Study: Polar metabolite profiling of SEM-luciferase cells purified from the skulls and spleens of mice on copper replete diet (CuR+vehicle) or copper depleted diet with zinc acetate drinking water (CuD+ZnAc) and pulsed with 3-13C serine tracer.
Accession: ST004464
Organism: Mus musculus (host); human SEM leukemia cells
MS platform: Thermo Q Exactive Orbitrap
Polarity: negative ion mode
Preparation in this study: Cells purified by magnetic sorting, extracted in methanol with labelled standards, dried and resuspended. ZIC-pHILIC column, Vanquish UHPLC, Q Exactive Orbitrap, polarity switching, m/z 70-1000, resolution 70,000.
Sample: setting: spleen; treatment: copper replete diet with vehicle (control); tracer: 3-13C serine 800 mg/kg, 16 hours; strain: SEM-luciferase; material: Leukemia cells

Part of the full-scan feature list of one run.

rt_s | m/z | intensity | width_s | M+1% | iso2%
607 | 251.042 | 1.1e5 | 7 | - | -
608 | 197.980 | 7.5e5 | 16 | - | -
608 | 236.989 | 1.6e5 | 7 | - | -
608 | 107.996 | 1.6e5 | 22 | - | -
608 | 164.989 | 1.5e5 | 12 | - | -
608 | 139.999 | 1.3e5 | 7 | - | -
608 | 133.056 | 1.2e5 | 9 | - | -
608 | 198.955 | 1.1e5 | 16 | - | -
610 | 229.036 | 2.6e5 | 45 | - | -
610 | 318.037 | 2.3e5 | 12 | - | -
610 | 273.026 | 2.0e5 | 42 | - | -
610 | 386.068 | 1.3e5 | 8 | - | -
610 | 182.994 | 1.2e5 | 15 | - | -
611 | 303.037 | 1.6e6 | 27 | - | -
611 | 349.042 | 6.3e5 | 23 | - | -
611 | 347.027 | 6.2e5 | 15 | - | -
611 | 190.012 | 2.5e5 | 21 | - | -
611 | 391.090 | 2.3e5 | 17 | - | -
611 | 377.074 | 2.3e5 | 50 | - | -
611 | 451.074 | 1.7e5 | 23 | - | -
611 | 151.040 | 1.6e5 | 15 | - | -
612 | 263.005 | 2.4e5 | 14 | - | -
612 | 172.002 | 2.4e5 | 30 | - | -
612 | 189.005 | 2.0e5 | 28 | - | -
612 | 125.900 | 1.9e5 | 14 | - | -
612 | 130.051 | 1.8e5 | 45 | - | -
612 | 163.077 | 1.7e5 | 34 | - | -
612 | 112.004 | 1.5e5 | 10 | - | -
612 | 395.084 | 1.3e5 | 22 | - | -
612 | 361.042 | 1.1e5 | 13 | - | -
613 | 100.986 | 1.0e6 | 472 | - | -
613 | 213.041 | 3.4e5 | 21 | - | -
613 | 171.997 | 2.7e5 | 16 | - | -
613 | 381.105 | 1.8e5 | 31 | - | -
613 | 142.051 | 1.7e5 | 37 | - | -
613 | 270.987 | 1.6e5 | 7 | - | -
613 | 205.036 | 1.5e5 | 8 | - | -
613 | 362.994 | 1.3e5 | 9 | - | -
613 | 372.027 | 1.1e5 | 16 | - | -
613 | 169.051 | 1.1e5 | 7 | - | -
